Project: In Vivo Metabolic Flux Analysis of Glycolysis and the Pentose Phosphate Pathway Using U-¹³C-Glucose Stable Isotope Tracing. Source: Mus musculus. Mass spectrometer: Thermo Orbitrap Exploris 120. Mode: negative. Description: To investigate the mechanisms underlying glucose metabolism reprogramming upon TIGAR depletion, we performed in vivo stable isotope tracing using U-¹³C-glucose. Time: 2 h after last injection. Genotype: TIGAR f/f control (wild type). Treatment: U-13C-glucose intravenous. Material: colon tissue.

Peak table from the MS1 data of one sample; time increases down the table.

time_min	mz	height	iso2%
6.46	217.8539	7.6e5	-
6.46	168.9893	5.1e5	-
6.46	374.9863	4.4e5	-
6.46	273.0381	4.2e5	-
6.46	707.0161	4.0e5	-
6.46	408.9241	2.3e5	-
6.46	409.9218	2.7e5	-
6.46	469.9429	2.4e5	-
6.46	390.9603	2.2e5	-
6.47	237.8712	2.4e5	-
6.48	141.0169	3.4e5	-
6.48	214.8593	3.3e5	-
6.48	96.9696	5.1e5	-
6.48	176.8953	3.1e5	-
6.48	166.9750	2.3e5	-
6.49	134.8947	6.2e5	-
6.49	117.9287	5.3e5	-
6.50	652.0465	1.3e6	-
6.50	325.5196	1.3e6	-
6.50	156.9364	4.8e5	-
6.50	169.9851	2.6e5	-
6.50	175.0248	2.5e5	-
6.51	96.9696	3.8e5	-
6.51	497.9368	4.5e5	-
6.52	196.8949	1.6e6	-
6.52	266.9004	6.1e5	-
6.52	156.9364	5.1e5	-
6.52	134.0472	4.9e5	-
6.52	178.8843	4.3e5	-
6.52	169.9852	3.4e5	-
6.52	653.0500	3.1e5	-
6.52	148.9645	2.9e5	-
6.52	229.9519	2.2e5	-
6.52	197.8950	2.2e5	-
6.52	166.9751	1.1e6	10
6.52	226.9419	7.1e5	7
6.52	498.9344	6.6e5	7
6.53	141.0170	3.1e5	-
6.55	254.9817	3.0e5	-
6.55	113.0155	3.6e5	-
6.55	96.9696	3.4e5	-
6.55	784.0034	2.1e5	-
6.56	115.0037	4.3e5	-
6.56	112.0121	1.1e6	-
6.56	128.0353	5.7e5	-
6.57	696.0226	3.4e5	-
6.57	689.0465	2.6e5	-
6.58	133.0143	1.1e6	-
6.58	173.0091	1.1e6	-
6.58	112.0517	8.0e5	-
6.58	134.0472	4.1e5	-
6.58	88.0404	2.4e5	-
6.58	697.5218	2.3e5	-
6.58	361.9962	8.8e5	39
6.58	158.9391	8.4e5	-
6.58	87.0087	8.4e5	-
6.58	669.5637	4.1e5	-
6.58	671.0572	3.4e5	-
6.58	690.0448	2.6e5	33
6.58	649.1014	2.6e5	-
6.58	175.0181	2.3e5	-
6.59	112.0122	1.7e6	-
6.59	129.0194	6.1e5	-
6.59	338.0487	4.6e5	-
6.59	232.9536	2.4e5	-
6.59	254.0783	2.4e5	-
6.59	538.0218	2.3e5	-
6.59	362.9940	1.7e6	6
6.59	272.0889	1.4e6	6
6.59	128.0353	6.6e5	8
6.59	633.1270	5.6e5	-
6.59	85.0295	4.7e5	-
6.59	711.0699	4.5e5	-
6.59	203.0866	4.1e5	-
6.59	203.0496	4.0e5	-
6.59	179.0561	3.1e5	-
6.59	74.1187	3.0e5	-
6.59	403.9861	2.6e5	-
6.59	74.2296	2.6e5	-
6.59	615.1457	2.4e5	-
6.59	1002.0986	2.2e5	-
6.59	133.0143	1.2e6	-
6.59	334.0259	1.2e6	-
6.59	173.0092	1.1e6	-
6.59	668.5637	1.0e6	-
6.59	306.0766	9.2e5	8
6.59	202.0788	7.2e5	-
6.59	194.0298	6.8e5	-
6.59	113.0155	6.5e5	-
6.59	201.0710	2.7e5	-
6.59	679.0542	2.5e5	-
6.59	360.9782	2.2e5	-
6.60	112.0517	8.7e5	-
6.60	667.5640	8.3e5	-
6.60	302.0518	4.0e5	-
6.60	134.0176	2.8e5	-
6.60	174.0125	2.7e5	-
6.60	286.0504	7.0e5	-
6.60	175.0183	3.2e5	-
6.61	168.9894	5.7e5	-
6.61	129.0194	5.2e5	-
6.62	581.0337	2.1e6	-
6.62	580.0304	2.1e6	-
6.62	402.9949	1.2e6	-
6.62	584.0437	1.2e6	-
6.62	134.8947	5.2e5	-
6.63	785.0020	2.4e5	-
6.64	168.9894	5.3e5	-
6.66	195.9058	1.0e6	-
6.67	112.0517	7.0e5	-
6.69	236.9713	1.4e6	-
6.69	176.8953	3.4e5	-
6.69	179.0561	2.5e5	-
6.70	117.9287	7.9e5	-
6.72	78.9590	2.5e5	-
6.72	141.0169	6.1e5	-
6.74	89.0244	7.5e5	-
6.75	112.0517	7.2e5	-
6.75	158.9391	4.9e5	-
6.75	176.8953	3.8e5	-
6.75	118.9269	2.5e5	-
6.76	179.0561	2.6e5	-
6.77	78.9590	2.4e5	-
6.77	141.0169	6.2e5	-
6.78	176.8953	3.9e5	-
6.78	190.9860	2.7e5	-
6.79	141.0169	6.7e5	-
6.80	192.9114	4.7e5	-
6.81	236.9713	1.6e6	-
6.81	195.9058	1.3e6	-
6.81	134.0472	3.5e5	-
6.82	168.9894	5.3e5	-
6.83	176.8953	3.7e5	-
6.84	117.9287	9.0e5	-
6.84	158.9391	4.9e5	-
6.84	114.9341	4.3e5	-
6.84	118.9269	2.2e5	-
6.84	112.9373	2.6e5	-
6.86	195.9058	1.2e6	-
6.86	112.0517	7.1e5	-
6.86	112.9373	4.4e5	-
6.90	195.9058	1.3e6	-
6.90	176.8953	4.1e5	-
6.90	133.0143	2.6e5	-
6.91	112.0517	7.5e5	-
6.91	158.9391	5.0e5	-
6.92	89.0244	7.1e5	-
6.92	190.9860	2.8e5	-
6.92	201.0255	8.9e5	-
6.92	176.8953	4.2e5	-
6.93	238.8701	4.6e5	-
6.93	131.0826	2.2e5	-
6.93	141.0169	7.4e5	-
6.94	112.0517	7.0e5	-
6.94	192.9114	4.7e5	-
6.94	117.9287	9.4e5	-
6.94	173.1044	4.2e5	-
6.95	191.0197	2.2e5	-
6.96	191.9838	7.0e5	-
6.97	176.8953	4.3e5	-
6.97	236.9768	4.2e5	-
6.97	179.0561	2.5e5	-
6.99	141.0169	7.3e5	-
6.99	190.9860	2.9e5	-
7.00	117.9287	9.5e5	-
7.00	118.9269	2.7e5	-
7.01	481.9772	3.4e5	-
7.01	78.9590	2.9e5	-
7.01	136.8920	2.4e5	-
7.02	201.0255	9.8e5	-
7.02	190.9860	2.7e5	-
7.03	195.9058	1.3e6	-
7.03	168.9894	5.3e5	-
7.04	176.8953	4.1e5	-
7.04	538.8948	2.6e5	-
7.05	134.0472	3.1e5	-
7.06	98.9490	2.3e5	-
7.06	134.0472	2.9e5	-
7.06	173.1044	2.3e5	-
7.07	158.9391	5.4e5	-
7.08	134.8949	6.7e5	-
7.09	192.9113	4.0e5	-
7.10	112.0516	6.9e5	-
7.10	176.8952	3.7e5	-
7.10	118.9269	2.4e5	-
7.11	141.0169	6.7e5	-
7.12	234.8722	6.7e5	-
7.12	239.8714	4.4e5	-
7.12	340.7960	3.0e5	-
7.13	168.9894	5.9e5	-
7.13	118.9269	2.7e5	-
7.13	162.8934	2.7e5	-
7.14	240.8707	1.2e6	-
7.14	237.8712	7.5e5	-
7.14	236.8705	4.7e5	-
7.14	338.7953	2.3e5	-
7.14	337.7965	2.3e5	-
7.14	195.9058	1.2e6	-
7.14	191.9838	7.0e5	-
7.15	238.8701	8.4e5	-
7.15	134.0472	3.3e5	-
7.15	89.0244	6.4e5	-
7.15	242.8728	4.6e5	-
7.16	190.9860	3.0e5	-
7.17	176.8953	3.7e5	-
7.17	369.9249	3.5e5	-
7.18	141.0169	7.1e5	-
7.19	236.9713	1.8e6	-
7.20	117.9287	9.9e5	-
7.20	370.9227	4.3e5	-
7.20	239.8714	3.6e5	-
7.20	136.8917	2.8e5	-
7.20	411.9355	2.5e5	-
7.21	201.0255	7.8e5	-
7.21	168.9894	5.9e5	-
7.21	134.0472	3.0e5	-
7.21	176.8953	4.0e5	-
7.24	195.9058	1.2e6	-
7.24	134.0472	3.0e5	-
7.24	118.9269	2.9e5	-
7.25	112.0517	7.3e5	-
7.25	136.8920	2.3e5	-
7.26	191.9838	6.9e5	-
7.26	118.9269	2.6e5	-
7.28	195.9058	1.3e6	-
7.28	134.0472	2.9e5	-
7.28	98.9490	2.6e5	-
7.29	145.0982	4.1e5	-
7.29	134.8947	8.7e5	-
7.29	191.9838	7.3e5	-
7.29	117.9287	1.1e6	-
7.29	136.8917	3.3e5	-
7.30	114.9341	5.3e5	-
7.30	176.8953	4.8e5	-
7.30	218.9583	2.8e5	-
7.32	235.9788	2.8e5	-
7.33	190.9860	3.2e5	-
7.33	117.9287	1.2e6	-
7.33	196.9027	2.6e5	-
7.34	236.9528	3.2e5	-
7.34	89.0244	6.1e5	-
7.34	145.0983	5.9e5	-
7.34	192.9114	5.0e5	-
7.34	322.0581	3.8e5	-
7.35	195.9058	1.4e6	-
7.35	304.9791	2.8e5	-
7.36	145.0982	5.9e5	-
7.36	134.8950	7.2e5	-
7.37	99.9257	2.3e5	-
7.37	145.0983	6.2e5	-
7.37	118.9269	3.3e5	-
7.37	136.8920	2.7e5	-
7.38	176.8953	4.6e5	-
7.38	145.0983	5.5e5	-
7.39	190.9860	2.9e5	-
7.39	99.9258	2.2e5	-
7.40	195.9058	1.4e6	-
7.41	145.0983	5.5e5	-
7.41	176.8953	4.5e5	-
7.41	168.9894	6.5e5	-
7.42	134.0472	2.7e5	-
7.42	112.0517	7.0e5	-
7.42	238.9688	3.0e5	-
7.43	99.9257	2.2e5	-
7.44	117.9287	1.2e6	-
7.44	134.8947	8.5e5	-
7.45	134.0472	2.9e5	-
7.46	112.0517	6.7e5	-
7.46	168.9894	6.3e5	-
7.46	118.9269	3.2e5	-
7.49	117.9287	1.1e6	-
7.49	191.9838	6.7e5	-
7.51	176.8953	3.5e5	-
7.51	168.9894	6.3e5	-
7.52	112.0517	6.7e5	-
7.52	134.8949	8.1e5	-
7.52	141.0169	7.0e5	-
7.53	176.8953	3.5e5	-
7.53	136.8917	3.1e5	-
7.54	201.0255	8.1e5	-
7.55	78.9590	2.3e5	-
7.56	99.9257	2.3e5	-
7.56	117.9287	1.1e6	-
7.56	201.0255	7.8e5	-
7.57	168.9893	6.7e5	-
7.57	136.8917	2.9e5	-
7.58	195.9058	1.1e6	-
7.58	191.9838	6.8e5	-
7.58	141.0169	6.6e5	-
7.59	201.0255	8.5e5	-
7.59	192.9114	3.9e5	-
7.59	99.9257	2.1e5	-
7.59	236.9712	1.7e6	-
7.59	168.9894	6.6e5	-
7.60	190.9860	3.1e5	-
7.60	78.9590	2.6e5	-
7.60	134.8949	7.9e5	-
7.61	192.9114	3.7e5	-
7.62	117.9287	1.1e6	-
7.63	195.9058	9.7e5	-
7.63	78.9590	3.1e5	-
7.63	134.0472	2.7e5	-
7.64	168.9893	5.9e5	-
7.64	217.8539	1.0e6	-
7.65	134.0472	2.5e5	-
7.65	578.9008	4.2e5	-
7.65	176.8953	3.3e5	-
7.66	168.9893	6.6e5	-
7.66	214.8593	4.9e5	-
7.66	154.9474	2.1e5	-
7.68	134.0472	2.5e5	-
7.68	114.9341	5.3e5	-
7.69	168.9894	6.5e5	-
7.70	114.9343	4.4e5	-
7.70	78.9590	3.7e5	-
7.71	201.0255	9.5e5	-
7.71	176.8953	3.1e5	-
7.71	112.0517	7.2e5	-
7.72	168.9893	6.5e5	-
7.72	78.9590	3.1e5	-
7.73	118.9269	2.7e5	-
7.74	201.0255	9.3e5	-
7.74	199.8510	2.5e5	-
7.74	134.0472	2.8e5	-
7.75	134.8948	8.7e5	-
7.75	98.9490	2.6e5	-
7.75	498.9344	2.4e5	-
7.76	195.9058	9.0e5	-
7.76	117.9287	1.1e6	-
7.76	217.8539	1.0e6	-
7.77	114.9343	4.3e5	-
7.77	78.9590	3.3e5	-
7.77	218.8519	2.8e5	-
7.78	118.9269	3.1e5	-
7.78	117.9287	1.1e6	-
7.78	192.9114	3.3e5	-
7.79	168.9894	7.0e5	-
7.80	201.0255	9.5e5	-
7.80	112.0518	6.0e5	-
7.80	192.9113	3.1e5	-
7.81	195.9058	9.3e5	-
7.81	190.9860	3.0e5	-
7.82	117.9287	1.1e6	-
7.83	191.9838	6.6e5	-
7.84	168.9893	6.7e5	-
7.86	201.0255	9.5e5	-
7.86	118.9269	2.8e5	-
7.86	78.9590	2.7e5	-
7.86	168.9893	6.5e5	-
7.87	98.9490	2.5e5	-
7.88	141.0172	5.8e5	-
7.89	117.9287	1.1e6	-
7.89	134.8949	7.8e5	-
7.89	201.0255	8.7e5	-
7.89	168.9893	6.8e5	-
7.90	202.0788	3.4e5	-
7.91	134.0472	2.8e5	-
7.91	98.9490	2.6e5	-
7.92	141.0169	6.5e5	-
7.93	141.0170	5.8e5	-
7.94	168.9893	7.1e5	-
7.96	406.8895	2.4e5	-
7.97	117.9287	1.1e6	-
7.97	191.9838	6.0e5	-
7.98	141.0169	6.5e5	-
7.98	134.0472	2.5e5	-
7.99	191.9838	6.1e5	-
7.99	89.0244	4.7e5	-
8.00	134.8949	9.0e5	-
8.00	114.9341	5.3e5	-
8.00	202.0788	3.7e5	-
8.01	176.8953	2.9e5	-
8.02	89.0244	4.8e5	-
8.02	211.9193	3.2e5	-
8.03	117.9287	1.1e6	-
8.05	176.8953	2.5e5	-
8.06	118.9269	2.9e5	-
8.07	134.8947	1.0e6	-
8.08	89.0244	5.0e5	-
8.08	168.9893	6.7e5	-
8.08	134.0472	2.7e5	-
8.08	98.9490	2.6e5	-
8.09	154.9474	2.1e5	-
8.12	141.0169	6.9e5	-
8.14	117.9287	1.1e6	-
8.17	141.0169	6.6e5	-
8.17	405.8917	2.2e5	-
8.19	89.0244	4.6e5	-
8.20	192.9113	2.4e5	-
8.21	112.0517	6.5e5	-
8.21	114.9342	4.9e5	-
8.21	118.9269	2.9e5	-
8.22	112.0517	6.3e5	-
8.22	191.9838	5.4e5	-
8.22	217.0030	4.7e5	-
8.23	168.9893	7.5e5	-
8.23	192.9114	2.5e5	-
8.24	112.0517	6.4e5	-
8.24	141.0169	6.8e5	-
8.25	211.9292	2.2e5	-
